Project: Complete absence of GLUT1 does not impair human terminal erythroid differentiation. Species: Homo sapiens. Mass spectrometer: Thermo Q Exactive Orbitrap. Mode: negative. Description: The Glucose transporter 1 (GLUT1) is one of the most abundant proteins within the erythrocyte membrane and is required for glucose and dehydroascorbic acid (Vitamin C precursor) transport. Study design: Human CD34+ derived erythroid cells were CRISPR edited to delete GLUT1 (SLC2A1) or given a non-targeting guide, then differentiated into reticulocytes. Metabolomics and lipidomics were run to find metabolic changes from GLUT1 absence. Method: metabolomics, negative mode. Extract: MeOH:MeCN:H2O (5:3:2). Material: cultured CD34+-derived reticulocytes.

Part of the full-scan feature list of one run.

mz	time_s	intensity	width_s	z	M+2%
154.9270	36	2.7e6	1	-	-
212.8861	36	1.1e6	1	-	-
156.9240	36	9.0e5	1	-	-
162.8412	36	5.8e5	1	-	-
164.8385	36	5.2e5	1	-	-
166.8341	36	2.0e5	1	-	-
274.8870	36	1.9e5	1	-	-
204.0037	36	1.7e5	2	-	-
189.9879	36	1.4e5	1	-	-
138.9133	36	1.3e5	1	-	-
163.8391	36	1.3e5	1	-	-
165.8362	36	1.2e5	1	-	-
92.9264	36	3.7e7	2	-	-
94.9234	36	2.5e7	2	-	-
268.8007	36	7.8e6	1	-	-
270.7978	36	5.2e6	1	-	-
266.8037	36	4.7e6	1	-	-
150.8853	36	3.7e6	1	-	-
152.8824	36	3.5e6	1	-	-
210.8415	36	2.5e6	1	-	-
208.8445	36	1.9e6	1	-	-
284.7747	36	1.8e6	2	-	-
272.7948	36	1.6e6	1	-	-
326.7593	36	1.3e6	1	-	-
154.8795	36	1.3e6	1	-	-
286.7718	36	1.3e6	1	-	-
212.8386	36	1.2e6	1	-	-
328.7564	36	1.1e6	1	-	-
282.7776	36	1.1e6	2	-	-
444.6736	36	7.6e5	1	-	-
442.6765	36	6.9e5	1	-	-
324.7623	36	6.4e5	1	-	-
502.6319	36	6.3e5	1	-	-
288.7690	36	5.2e5	1	-	-
384.7182	36	4.6e5	1	-	-
386.7151	36	4.6e5	1	-	-
330.7535	36	4.3e5	1	-	-
446.6706	36	4.3e5	1	-	-
234.8683	36	4.3e5	2	-	-
344.7304	36	3.8e5	1	-	-
130.8878	36	3.4e5	1	-	-
128.8907	36	3.4e5	1	-	-
292.8273	36	3.0e5	1	-	-
294.8242	36	3.0e5	1	-	-
236.8654	36	2.8e5	2	-	-
352.7829	36	2.6e5	1	-	-
330.8009	36	2.6e5	1	-	-
350.7858	36	2.3e5	1	-	-
131.0448	36	2.0e5	2	-	-
104.0337	36	1.9e5	2	-	-
328.8038	36	1.8e5	1	-	-
168.8565	36	1.6e5	1	-	-
166.8594	36	1.6e5	1	-	-
156.8765	36	1.6e5	1	-	-
253.0860	36	1.5e5	3	-	-
354.7800	36	1.3e5	1	-	-
225.9858	36	1.1e5	1	-	-
306.0761	36	2.9e6	2	1	3
145.0605	36	2.0e6	2	1	-
108.9004	36	1.3e6	2	-	-
110.8974	36	8.6e5	2	-	-
278.8294	36	7.0e5	1	-	-
276.8324	36	6.0e5	1	-	-
226.8157	36	4.0e5	1	-	-
280.8265	36	3.3e5	1	-	-
224.8186	36	3.1e5	1	-	-
300.7486	36	2.6e5	1	-	-
228.8128	36	2.1e5	1	-	-
292.8065	36	1.5e5	1	-	-
112.8943	36	1.4e5	2	-	-
111.0184	36	1.2e5	2	-	-
287.0519	36	9.1e4	2	-	-
215.0321	37	9.2e6	2	1	32
89.0228	37	4.7e6	2	1	-
102.9552	37	3.4e6	2	-	-
104.9523	37	1.2e6	2	-	-
328.0583	37	7.0e5	2	1	-
203.0196	37	6.0e5	2	-	-
292.8452	37	5.5e5	1	-	-
146.9817	37	5.1e5	1	-	-
290.8482	37	4.5e5	1	-	-
232.8891	37	4.4e5	1	-	-
220.8704	37	4.3e5	1	-	-
234.8863	37	4.1e5	1	-	-
242.9181	37	4.0e5	2	-	-
218.8734	37	4.0e5	1	-	-
302.8740	37	3.9e5	1	-	-
300.8768	37	3.8e5	1	-	-
160.9142	37	3.6e5	1	-	-
316.8895	37	3.4e5	1	-	-
314.8927	37	3.3e5	2	-	-
174.9300	37	3.1e5	2	-	-
294.8421	37	3.1e5	1	-	-
410.9671	37	2.7e5	2	-	-
412.9641	37	2.7e5	1	-	-
244.9150	37	2.4e5	2	-	-
162.9113	37	2.4e5	1	-	-
176.9270	37	2.3e5	1	-	-
164.9559	37	2.2e5	2	-	-
294.8034	37	2.2e5	1	-	-
386.0169	37	2.2e5	1	-	-
286.8613	37	2.2e5	1	-	-
148.9788	37	1.9e5	1	-	-
228.9023	37	1.9e5	2	-	-
205.0168	37	1.8e5	2	-	-
470.9226	37	1.8e5	1	-	-
288.8585	37	1.8e5	1	-	-
426.9408	37	1.7e5	1	-	-
486.8968	37	1.5e5	1	-	-
244.8971	37	1.5e5	1	-	-
310.8164	37	1.4e5	1	-	-
428.9382	37	1.3e5	1	-	-
368.9825	37	1.3e5	1	-	-
330.8664	37	1.3e5	1	-	-
230.8994	37	1.3e5	2	-	-
332.8637	37	1.3e5	1	-	-
316.8507	37	1.2e5	2	-	-
468.9255	37	1.2e5	1	-	-
318.8865	37	1.2e5	1	-	-
318.8479	37	1.1e5	1	-	-
147.9948	37	1.1e5	2	-	-
414.9608	37	9.9e4	1	-	-
248.8632	37	9.4e4	2	-	-
250.8603	37	9.3e4	2	-	-
236.8448	37	9.2e4	1	-	-
258.9127	37	9.0e4	1	-	-
161.9928	37	8.6e4	2	-	-
133.9790	37	8.1e4	2	-	-
275.0538	37	7.8e4	2	-	-
295.0497	37	6.2e6	2	1	36
116.9710	37	4.8e6	2	1	29
179.0550	37	3.3e6	2	1	-
353.0085	37	4.9e5	2	-	-
225.0610	37	3.8e5	2	-	-
256.9339	37	3.6e5	2	-	-
355.0056	37	3.2e5	1	-	-
118.0495	37	2.9e5	2	-	-
324.9214	37	2.6e5	2	-	-
363.0374	37	2.6e5	1	-	-
145.9977	37	2.5e5	2	-	-
338.9369	37	2.5e5	2	-	-
258.9310	37	2.5e5	2	-	-
417.1548	37	2.2e5	1	-	-
157.0106	37	2.2e5	1	-	-
171.0264	37	2.2e5	2	-	-
340.9339	37	1.9e5	2	-	-
217.0475	37	1.8e5	2	-	-
326.9184	37	1.7e5	2	-	-
131.0335	37	1.6e5	2	-	-
420.9961	37	1.6e5	1	-	-
310.9058	37	1.5e5	2	-	-
176.0085	37	1.5e5	2	-	-
170.9431	37	1.2e5	5	-	-
435.0115	37	1.2e5	1	-	-
348.1207	37	1.1e5	1	-	-
422.9928	37	1.1e5	1	-	-
299.0428	37	1.1e5	2	-	-
357.0504	37	1.1e5	1	-	-
370.9797	37	9.7e4	1	-	-
312.9028	37	9.6e4	2	-	-
437.0078	37	9.3e4	1	-	-
334.1052	37	8.4e4	1	-	-
406.9244	37	8.2e4	2	-	-
118.9293	37	7.9e4	2	-	-
613.0887	37	7.9e4	1	-	-
219.0446	37	7.2e4	1	-	-
237.0909	37	4.8e7	2	1	4
319.0942	37	5.0e6	1	1	4
305.0786	37	4.0e6	2	-	-
181.0707	37	1.4e6	1	1	-
79.9559	37	7.4e5	1	-	-
497.1718	37	7.1e5	1	1	-
311.0239	37	7.0e5	2	-	-
88.0388	37	6.9e5	2	-	-
113.0229	37	6.9e5	1	-	-
71.0122	37	6.6e5	2	-	-
119.0335	37	6.1e5	2	-	-
346.0556	37	5.9e5	2	-	-
161.0443	37	5.7e5	2	-	-
101.0228	37	5.3e5	2	1	-
401.0973	37	4.7e5	2	1	-
280.9783	37	4.5e5	3	-	-
198.9746	37	4.1e5	2	-	-
156.0266	37	4.0e5	2	-	-
387.0819	37	3.6e5	2	-	-
74.0231	37	3.5e5	2	-	-
335.0683	37	3.3e5	2	-	-
170.0423	37	3.2e5	2	-	-
143.0336	37	3.2e5	1	-	-
348.9658	37	3.0e5	3	-	-
313.0210	37	2.9e5	2	-	-
184.9589	37	2.9e5	3	-	-
238.0892	37	2.9e5	2	-	-
321.0525	37	2.8e5	2	-	-
377.0530	37	2.8e5	1	-	-
469.0846	37	2.6e5	2	-	-
157.1222	37	2.4e5	4	-	-
252.9470	37	2.3e5	5	-	-
239.0776	37	2.3e5	2	-	-
227.0643	37	2.1e5	2	-	-
373.0659	37	2.0e5	2	-	-
483.1003	37	1.8e5	1	-	-
459.0562	37	1.8e5	2	-	-
445.0404	37	1.6e5	2	-	-
165.0397	37	1.6e5	7	-	-
282.9755	37	1.5e5	2	-	-
200.9718	37	1.5e5	2	-	-
200.0533	37	1.3e5	2	-	-
365.0342	37	1.2e5	1	-	-
555.1304	37	1.2e5	1	-	-
186.9560	37	1.1e5	2	-	-
378.9554	37	1.1e5	2	-	-
197.0599	37	1.1e5	8	-	-
431.0244	37	1.1e5	1	-	-
455.0691	37	1.0e5	2	-	-
307.0737	37	1.0e5	1	-	-
513.1454	37	9.8e4	1	-	-
350.9627	37	9.8e4	3	-	-
364.9397	37	9.8e4	4	-	-
541.0589	37	9.7e4	1	-	-
364.9782	37	9.6e4	2	-	-
430.9687	37	9.5e4	4	-	-
223.0273	37	9.0e4	7	-	-
379.0495	37	8.6e4	1	-	-
340.8953	37	8.4e4	2	-	-
296.9523	37	8.2e4	2	-	-
485.0589	37	7.8e4	1	-	-
551.0877	37	7.4e4	2	-	-
527.0431	37	7.4e4	1	-	-
475.0297	37	7.3e4	1	-	-
259.0733	37	7.2e4	2	-	-
141.0155	38	8.6e6	3	1	1
126.9998	38	5.1e6	7	1	1
223.0194	38	6.9e5	6	1	-
209.0036	38	6.0e5	7	-	-
305.0229	38	5.5e5	6	1	-
362.9816	38	2.7e5	2	-	-
387.0260	38	2.7e5	6	-	-
156.9896	38	2.6e5	4	-	-
334.9503	38	1.6e5	5	-	-
83.0234	38	1.5e5	2	-	-
268.9598	38	1.4e5	2	-	-
129.0906	38	1.2e5	3	-	-
154.0609	38	1.1e5	2	-	-
444.9846	38	8.3e4	3	-	-
99.0048	38	7.8e4	12	-	-
254.9440	38	7.6e4	5	-	-
114.0545	38	2.0e5	2	-	-
256.0590	39	1.5e5	2	-	-
218.1027	39	1.5e5	2	-	-
138.0547	39	1.2e5	1	-	-
198.0876	39	9.6e4	1	-	-
378.1337	39	9.3e4	2	-	-
238.9312	40	8.7e4	10	-	-
320.9345	40	7.4e4	8	-	-
291.0073	41	6.7e5	6	1	2
373.0102	41	4.3e5	6	1	-
358.9947	41	3.8e5	5	1	3
440.9976	41	1.6e5	5	1	-
455.0134	41	1.6e5	6	1	-
388.9844	41	1.4e5	7	1	-
374.9686	41	1.3e5	6	1	7
426.9819	41	1.2e5	5	1	-
306.9812	41	1.1e5	7	1	9
469.0289	41	1.0e5	6	-	-
523.0006	41	9.7e4	4	1	-
537.0163	41	9.5e4	4	1	-
402.9998	41	8.9e4	6	1	-
470.9872	41	8.8e4	5	1	-
456.9717	41	8.7e4	5	1	-
538.9746	41	8.3e4	4	1	-
552.9904	41	7.3e4	4	1	-
276.9915	42	6.0e5	6	1	1
262.9759	42	4.1e5	6	1	2
344.9790	42	2.8e5	5	1	5
194.9878	42	4.0e5	7	1	-
330.9634	42	1.7e5	6	1	-
292.9656	42	1.0e5	6	1	-
360.9531	42	9.1e4	6	1	-
412.9664	42	8.1e4	5	1	-
524.9589	42	7.3e4	5	1	-
180.9720	43	2.6e5	9	-	-
278.9498	43	8.4e4	7	-	-
346.9373	43	7.4e4	7	1	-
112.9841	44	2.0e6	14	1	-
248.9601	44	2.6e5	8	1	2
142.9739	44	1.1e5	12	-	-
316.9477	44	8.8e4	7	-	-
128.9582	46	1.3e5	17	-	-
84.9891	50	1.0e5	24	-	-
218.9493	51	8.6e4	15	-	-
121.0281	58	1.3e5	10	1	-
134.8933	95	1.4e5	31	-	-
359.1250	101	1.1e5	2	1	-
245.0928	101	5.9e6	2	1	-
203.0818	101	2.8e5	2	1	-
313.0803	101	2.5e5	2	1	-
267.0750	101	1.4e5	2	-	-
303.0517	101	7.6e4	2	-	-
134.0598	102	9.0e4	2	-	-
353.0489	102	1.1e6	2	1	-
371.0594	102	2.9e5	2	-	-
307.1122	102	1.2e5	2	-	-
182.0085	102	7.2e4	2	-	-
221.0814	103	4.1e5	2	-	-
168.9883	103	2.7e5	2	-	-
192.0480	103	1.1e5	2	-	-
172.9932	103	8.3e4	25	1	20
167.0191	103	8.2e4	2	-	-
212.9786	103	8.1e4	2	-	-
313.1195	103	7.3e4	4	1	-
171.1016	103	2.1e5	3	1	-
245.1391	103	1.2e5	2	1	13
174.9551	103	1.0e5	17	1	-
188.9709	103	9.6e4	22	-	-
115.0750	104	7.6e4	3	-	-
299.0443	107	3.7e5	4	-	-
239.0772	108	3.5e6	6	-	-
240.0769	108	2.6e5	6	1	3
221.0664	108	1.3e5	6	-	-
307.0651	108	8.8e4	6	1	7
94.9790	108	7.6e4	12	-	-
121.0281	108	6.1e5	2	1	-
129.0907	108	1.3e5	11	1	-
283.1104	108	1.2e5	1	-	-
285.0830	109	8.5e5	6	1	7
242.1758	109	3.8e5	2	1	-
275.0543	109	2.9e5	6	-	-
241.0742	109	2.3e5	6	1	2
299.0986	109	1.7e5	6	1	6
240.0813	109	1.4e5	6	-	-
277.0512	109	1.2e5	6	1	6
368.9765	109	8.2e4	1	-	-
112.9842	109	5.4e5	10	1	-
89.0228	109	4.0e5	14	1	-
117.9272	109	2.1e5	16	1	-
83.0235	109	1.3e5	34	-	-
197.0600	109	1.2e5	18	-	-
102.9553	109	9.0e4	9	-	-
194.9050	109	7.5e4	10	-	-
165.0397	110	2.0e6	3	1	6
149.0083	110	2.7e5	3	-	-
126.9999	110	2.6e5	10	1	-
166.0393	110	2.0e5	3	1	-
421.1868	110	7.6e4	2	-	-
211.0457	110	1.5e5	3	-	-
225.0615	110	1.1e5	3	-	-
223.0278	111	1.3e6	3	1	9
241.0386	111	3.0e5	3	-	-
224.0274	111	1.8e5	3	1	6
114.9326	111	1.1e5	16	-	-
221.1212	111	8.8e4	7	-	-
299.0264	111	7.2e4	2	-	-
144.0442	112	5.5e5	2	1	-
136.0390	112	9.6e4	2	-	-
146.9647	112	7.7e4	9	-	-
297.1528	113	7.9e5	3	1	4
138.0183	113	1.3e5	4	1	-
231.1750	113	1.3e5	2	-	-
237.0980	113	1.0e5	8	-	-
265.1477	113	1.2e6	2	1	4
540.3305	113	2.5e5	3	1	5
339.1811	113	9.0e4	2	-	-
221.1175	114	4.6e5	2	1	-
311.1686	114	2.4e6	2	1	5
279.1635	114	1.2e5	2	-	-
379.1560	114	9.9e4	2	-	-
659.1709	115	8.2e4	2	1	-
325.1841	116	2.0e6	2	1	5
162.0549	116	1.8e5	2	-	-
353.2001	116	1.2e5	2	1	-
269.1757	116	9.8e4	2	-	-
557.2882	116	9.8e4	2	1	-
152.0341	116	7.7e4	2	-	-
421.2265	116	7.3e4	1	-	-
559.3040	116	9.3e4	2	1	-
213.1489	116	9.2e4	4	1	-
509.2881	116	8.3e4	2	1	-
566.3461	116	8.3e4	3	1	-
339.1996	117	1.2e6	2	1	4
293.1756	117	1.1e7	2	1	2
236.1049	117	1.5e6	2	1	-
221.1540	117	9.9e5	2	1	-
599.3200	117	5.8e5	2	1	7
329.1523	117	3.2e5	2	1	31
220.1461	117	2.6e5	2	-	-
361.1631	117	2.4e5	2	1	-
356.1714	117	2.3e5	2	1	-
587.3588	117	2.1e5	2	-	-
337.2054	117	1.1e5	2	-	-
307.1946	117	7.7e4	2	1	-
378.1530	117	7.5e4	2	-	-
473.2822	117	8.4e5	2	1	5
277.1806	117	1.5e5	2	1	-
524.2989	117	1.4e5	2	1	-
309.1706	118	4.0e5	2	1	-
217.0864	118	8.2e4	2	-	-
297.0469	118	6.3e5	2	-	-
298.0459	118	1.2e5	2	-	-
299.0436	118	9.0e4	2	-	-
